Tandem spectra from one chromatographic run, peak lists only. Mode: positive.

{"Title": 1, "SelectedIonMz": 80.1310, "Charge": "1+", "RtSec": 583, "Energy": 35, "mz_values": [42.0417,43.9352,44.0355,44.0462,48.0745,51.9860,53.0352,59.0547,60.0743,62.0884], "intensity_values": [77,58,56,437,61,63,60,80,219,999]}

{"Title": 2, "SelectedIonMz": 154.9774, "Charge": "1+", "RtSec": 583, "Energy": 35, "mz_values": [44.2871,59.4873,60.6368,64.5360,65.4808,82.8913,108.8101], "intensity_values": [796,751,853,684,751,999,802]}

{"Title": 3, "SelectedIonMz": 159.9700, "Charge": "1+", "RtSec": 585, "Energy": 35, "mz_values": [44.0493,47.0452,49.0219,49.9702,55.0615,62.0187,151.0833], "intensity_values": [721,766,798,782,701,640,999]}

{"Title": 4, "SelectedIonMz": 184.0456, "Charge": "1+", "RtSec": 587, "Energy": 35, "mz_values": [40.9871,43.0178,82.9975,101.0080,102.0088,119.0185,120.0193,124.0239,137.0290,142.0345,143.0296,143.0356,161.0401,161.0466], "intensity_values": [59,49,77,701,242,999,214,46,69,182,45,170,90,50]}

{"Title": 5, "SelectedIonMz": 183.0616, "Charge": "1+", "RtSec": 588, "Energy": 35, "mz_values": [40.9870,42.0336,59.9299,82.9974,100.0239,101.0079,118.0345,118.9669,119.0185,124.0239,137.0289,142.0344,160.0449,165.0504], "intensity_values": [128,56,66,165,68,981,75,41,999,283,47,792,223,44]}

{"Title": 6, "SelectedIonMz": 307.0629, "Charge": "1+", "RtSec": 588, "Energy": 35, "mz_values": [101.0083,119.0188,137.0294,142.0348,177.0094,200.0254,217.0407,219.0199,225.0091,242.0360,243.0196,261.0305,262.0319,284.0464], "intensity_values": [38,136,35,20,202,27,35,269,17,32,41,999,19,150]}

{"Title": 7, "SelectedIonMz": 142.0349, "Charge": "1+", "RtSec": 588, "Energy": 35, "mz_values": [43.0177,45.9282,61.9643,95.9330,103.0054,121.0162], "intensity_values": [479,408,428,436,509,999]}

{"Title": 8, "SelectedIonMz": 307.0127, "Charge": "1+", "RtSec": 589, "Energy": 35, "mz_values": [101.0080,119.0185,140.9878,158.9984,177.0090,200.0251,201.0089,217.0403,219.0195,225.0087,243.0195,261.0300,266.0348,284.0460], "intensity_values": [111,126,16,52,210,13,47,41,280,26,199,999,15,71]}

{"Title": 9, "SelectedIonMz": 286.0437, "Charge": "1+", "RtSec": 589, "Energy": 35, "mz_values": [52.9958,63.0783,101.0080,119.0184,136.1673,140.8902,179.0065,182.0216,183.0057,203.0044,221.0162,245.0177,263.0286], "intensity_values": [309,286,557,410,324,260,432,649,366,394,999,622,929]}

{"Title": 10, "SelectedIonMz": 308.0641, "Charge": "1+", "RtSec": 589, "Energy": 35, "mz_values": [101.0079,119.0185,120.0194,177.0090,178.0099,202.0101,219.0195,220.0207,243.0193,244.0210,261.0303,262.0315,263.0282,285.0472], "intensity_values": [89,71,51,50,141,44,60,259,39,208,169,999,57,79]}

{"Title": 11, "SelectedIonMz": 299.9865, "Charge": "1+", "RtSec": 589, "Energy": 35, "mz_values": [71.0953,89.0594,98.9750,135.0988,156.9447,235.0458], "intensity_values": [340,596,999,421,468,370]}

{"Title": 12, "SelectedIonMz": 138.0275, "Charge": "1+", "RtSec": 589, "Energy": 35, "mz_values": [41.2342,41.3739,42.5590,44.6016,47.6346,51.1168,55.6416,57.1904,59.6192,65.0109,118.4402,131.8754], "intensity_values": [429,440,405,396,510,453,400,395,449,999,465,443]}

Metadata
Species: Homo sapiens
Instrument: Thermo Orbitrap Fusion Lumos Tribrid
Sample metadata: method: HILIC positive; time: day 28 after CAR T infusion; material: bone marrow serum; clinical group: leukemia, short-term responder to CD19 CAR T therapy; treatment: CD19 CAR T cell therapy; sample source: Bone marrow serum
Project: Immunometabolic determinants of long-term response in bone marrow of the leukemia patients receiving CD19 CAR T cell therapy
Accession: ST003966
